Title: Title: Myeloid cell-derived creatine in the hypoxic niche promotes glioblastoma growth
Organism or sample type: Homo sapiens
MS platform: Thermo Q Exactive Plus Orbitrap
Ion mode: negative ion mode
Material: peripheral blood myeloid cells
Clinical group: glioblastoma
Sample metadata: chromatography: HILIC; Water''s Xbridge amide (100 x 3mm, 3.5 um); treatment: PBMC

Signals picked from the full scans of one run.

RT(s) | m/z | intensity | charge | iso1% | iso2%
421 | 184.062 | 4.8e4 | - | - | -
421 | 678.336 | 4.4e4 | - | - | -
421 | 835.349 | 4.1e4 | - | - | -
421 | 784.343 | 3.8e4 | - | - | -
421 | 533.660 | 3.6e4 | - | - | -
421 | 216.906 | 3.3e4 | - | - | -
421 | 156.030 | 3.3e4 | - | - | -
421 | 338.950 | 3.2e4 | - | - | -
421 | 152.035 | 3.0e4 | - | - | -
421 | 127.884 | 2.8e4 | - | - | -
423 | 146.046 | 2.5e5 | - | - | -
423 | 133.014 | 2.3e5 | - | - | -
423 | 160.062 | 2.0e5 | - | - | -
423 | 95.994 | 1.9e5 | - | - | -
423 | 115.004 | 1.7e5 | - | - | -
423 | 82.972 | 1.7e5 | - | - | -
423 | 126.998 | 1.4e5 | - | - | -
423 | 108.029 | 1.1e5 | - | - | -
423 | 145.014 | 8.9e4 | - | - | -
423 | 447.319 | 8.7e4 | - | - | -
423 | 97.991 | 7.0e4 | - | - | -
423 | 215.033 | 6.8e4 | - | - | -
423 | 152.012 | 5.4e4 | - | - | -
423 | 393.975 | 2.5e4 | - | - | -
425 | 145.062 | 3.0e5 | - | - | -
425 | 132.049 | 1.6e5 | - | - | -
425 | 171.078 | 1.1e5 | - | - | -
425 | 129.032 | 9.7e4 | - | - | -
425 | 100.040 | 9.6e4 | - | - | -
425 | 128.075 | 8.9e4 | - | - | -
425 | 133.052 | 7.8e4 | - | - | -
425 | 147.030 | 5.2e4 | - | - | -
425 | 112.999 | 5.2e4 | - | - | -
425 | 159.066 | 5.0e4 | - | - | -
425 | 172.062 | 4.9e4 | - | - | -
425 | 128.045 | 3.1e4 | - | - | -
425 | 95.015 | 3.0e4 | - | - | -
425 | 151.051 | 2.9e4 | - | - | -
425 | 138.056 | 2.6e4 | - | - | -
427 | 102.020 | 2.1e5 | - | - | -
427 | 156.067 | 1.8e5 | - | - | -
427 | 168.914 | 1.5e5 | - | - | -
427 | 187.098 | 1.5e5 | - | - | -
427 | 170.911 | 1.0e5 | - | - | -
427 | 104.035 | 9.4e4 | - | - | -
427 | 99.008 | 8.9e4 | - | - | -
427 | 218.104 | 8.7e4 | - | - | -
427 | 172.098 | 8.7e4 | - | - | -
427 | 174.964 | 8.3e4 | - | - | -
427 | 144.012 | 7.0e4 | - | - | -
427 | 143.035 | 6.3e4 | - | - | -
427 | 169.062 | 6.2e4 | - | - | -
427 | 173.082 | 6.1e4 | - | - | -
427 | 312.909 | 5.3e4 | - | - | -
427 | 157.062 | 5.2e4 | - | - | -
427 | 127.997 | 5.0e4 | - | - | -
427 | 170.046 | 4.3e4 | - | - | -
427 | 77.016 | 3.5e4 | - | - | -
429 | 115.040 | 2.8e5 | - | - | -
429 | 192.959 | 2.3e5 | - | - | -
429 | 96.922 | 1.8e5 | - | - | -
429 | 182.835 | 1.4e5 | - | - | -
429 | 88.004 | 1.3e5 | - | - | -
429 | 110.025 | 9.1e4 | - | - | -
429 | 90.019 | 8.4e4 | - | - | -
429 | 194.956 | 8.0e4 | - | - | -
429 | 150.887 | 6.8e4 | - | - | -
429 | 147.066 | 5.9e4 | - | - | -
429 | 176.981 | 5.2e4 | - | - | -
429 | 144.879 | 4.3e4 | - | - | -
429 | 155.046 | 3.7e4 | - | - | -
431 | 134.944 | 2.9e5 | - | - | -
431 | 184.048 | 1.5e5 | - | - | -
431 | 166.861 | 1.2e5 | - | - | -
431 | 281.249 | 5.8e4 | - | - | -
431 | 316.723 | 5.7e4 | - | - | -
431 | 222.968 | 5.7e4 | - | - | -
431 | 171.103 | 5.7e4 | - | - | -
431 | 220.799 | 4.7e4 | - | - | -
433 | 118.970 | 3.0e5 | - | - | -
433 | 132.868 | 2.8e5 | - | - | -
433 | 119.030 | 2.0e5 | - | - | -
433 | 132.886 | 1.9e5 | - | - | -
433 | 184.832 | 1.7e5 | - | - | -
433 | 134.865 | 1.7e5 | - | - | -
433 | 168.858 | 1.4e5 | - | - | -
433 | 129.019 | 1.3e5 | - | - | -
433 | 119.172 | 1.0e5 | - | - | -
433 | 119.070 | 1.0e5 | - | - | -
433 | 119.947 | 8.8e4 | - | - | -
433 | 300.040 | 8.6e4 | - | - | -
433 | 318.721 | 7.0e4 | - | - | -
433 | 242.790 | 7.0e4 | - | - | -
433 | 136.863 | 6.9e4 | - | - | -
433 | 154.934 | 6.4e4 | - | - | -
433 | 152.884 | 6.3e4 | - | - | -
433 | 332.697 | 6.1e4 | - | - | -
433 | 146.082 | 6.0e4 | - | - | -
433 | 258.764 | 5.6e4 | - | - | -
433 | 240.793 | 5.6e4 | - | - | -
433 | 256.767 | 4.9e4 | - | - | -
433 | 118.897 | 4.4e4 | - | - | -
433 | 176.961 | 3.9e4 | - | - | -
433 | 278.758 | 3.4e4 | - | - | -
433 | 233.030 | 3.4e4 | - | - | -
433 | 121.944 | 3.3e4 | - | - | -
433 | 194.906 | 3.1e4 | - | - | -
433 | 164.840 | 2.6e4 | - | - | -
435 | 136.892 | 2.8e5 | - | - | -
435 | 155.911 | 2.7e5 | - | - | -
435 | 157.908 | 2.3e5 | - | - | -
435 | 330.919 | 1.7e5 | - | - | -
435 | 191.020 | 1.6e5 | - | - | -
435 | 128.999 | 1.4e5 | - | - | -
435 | 220.971 | 1.4e5 | - | - | -
435 | 91.031 | 1.2e5 | - | - | -
435 | 226.013 | 1.2e5 | - | - | -
435 | 156.998 | 1.0e5 | - | - | -
435 | 111.009 | 9.6e4 | - | - | -
435 | 158.847 | 9.6e4 | - | - | -
435 | 156.043 | 8.7e4 | - | - | -
435 | 300.749 | 7.5e4 | - | - | -
435 | 130.996 | 6.9e4 | - | - | -
435 | 278.975 | 6.7e4 | - | - | -
435 | 152.937 | 6.2e4 | - | - | -
435 | 226.816 | 5.9e4 | - | - | -
435 | 143.071 | 5.8e4 | - | - | -
435 | 244.788 | 5.0e4 | - | - | -
435 | 260.762 | 4.9e4 | - | - | -
435 | 157.051 | 4.7e4 | - | - | -
435 | 329.923 | 4.7e4 | - | - | -
435 | 113.024 | 4.0e4 | - | - | -
435 | 314.726 | 3.4e4 | - | - | -
435 | 118.989 | 3.2e4 | - | - | -
437 | 99.009 | 1.5e5 | - | - | -
437 | 119.000 | 1.1e5 | - | - | -
437 | 135.895 | 8.7e4 | - | - | -
437 | 82.955 | 8.6e4 | - | - | -
437 | 241.031 | 7.9e4 | - | - | -
437 | 170.833 | 7.8e4 | - | - | -
437 | 302.746 | 6.2e4 | - | - | -
437 | 171.832 | 5.8e4 | - | - | -
437 | 224.819 | 4.5e4 | - | - | -
437 | 119.082 | 4.1e4 | - | - | -
437 | 145.070 | 4.1e4 | - | - | -
437 | 116.929 | 3.0e4 | - | - | -
437 | 103.031 | 2.6e4 | - | - | -
439 | 89.002 | 1.3e5 | - | - | -
439 | 102.056 | 1.2e5 | - | - | -
439 | 179.056 | 1.2e5 | - | - | -
439 | 112.040 | 1.1e5 | - | - | -
439 | 169.834 | 9.7e4 | - | - | -
439 | 167.837 | 8.6e4 | - | - | -
439 | 254.016 | 8.5e4 | - | - | -
439 | 186.114 | 8.3e4 | - | - | -
439 | 91.051 | 7.9e4 | - | - | -
439 | 143.108 | 7.7e4 | - | - | -
439 | 168.836 | 6.4e4 | - | - | -
439 | 122.033 | 5.8e4 | - | - | -
439 | 159.103 | 3.7e4 | - | - | -
439 | 140.035 | 3.1e4 | - | - | -
441 | 125.001 | 2.9e5 | - | - | -
441 | 119.040 | 1.8e5 | 1 | 17 | -
441 | 209.934 | 1.0e5 | - | - | -
441 | 250.982 | 9.3e4 | - | - | -
441 | 122.025 | 7.7e4 | - | - | -
441 | 238.994 | 7.6e4 | - | - | -
441 | 92.033 | 6.7e4 | - | - | -
441 | 113.027 | 6.1e4 | - | - | -
441 | 119.042 | 5.8e4 | - | - | -
441 | 135.051 | 5.2e4 | - | - | -
441 | 128.072 | 4.7e4 | - | - | -
441 | 235.954 | 3.8e4 | - | - | -
441 | 174.931 | 3.6e4 | - | - | -
441 | 157.123 | 3.0e4 | - | - | -
441 | 132.900 | 3.0e4 | - | - | -
441 | 165.067 | 2.5e4 | - | - | -
441 | 135.921 | 2.1e4 | - | - | -
443 | 127.001 | 2.2e5 | - | - | -
443 | 142.999 | 1.4e5 | - | - | -
443 | 286.912 | 1.3e5 | - | - | -
443 | 89.113 | 8.0e4 | - | - | -
443 | 89.048 | 5.0e4 | - | - | -
443 | 252.979 | 4.5e4 | - | - | -
443 | 138.020 | 3.3e4 | - | - | -
443 | 167.236 | 2.3e4 | - | - | -
445 | 60.005 | 2.3e4 | - | - | -
447 | 80.975 | 2.9e5 | - | - | -
447 | 127.015 | 7.9e4 | - | - | -
449 | 201.802 | 1.0e5 | - | - | -
449 | 218.104 | 7.5e4 | - | - | -
449 | 145.087 | 3.7e4 | - | - | -
449 | 109.004 | 2.6e4 | - | - | -
451 | 140.986 | 3.0e5 | - | - | -
451 | 82.972 | 2.4e5 | - | - | -
451 | 128.960 | 2.3e5 | - | - | -
451 | 102.957 | 8.0e4 | - | - | -
451 | 118.931 | 7.4e4 | - | - | -
451 | 187.010 | 6.4e4 | - | - | -
451 | 146.966 | 3.5e4 | - | - | -
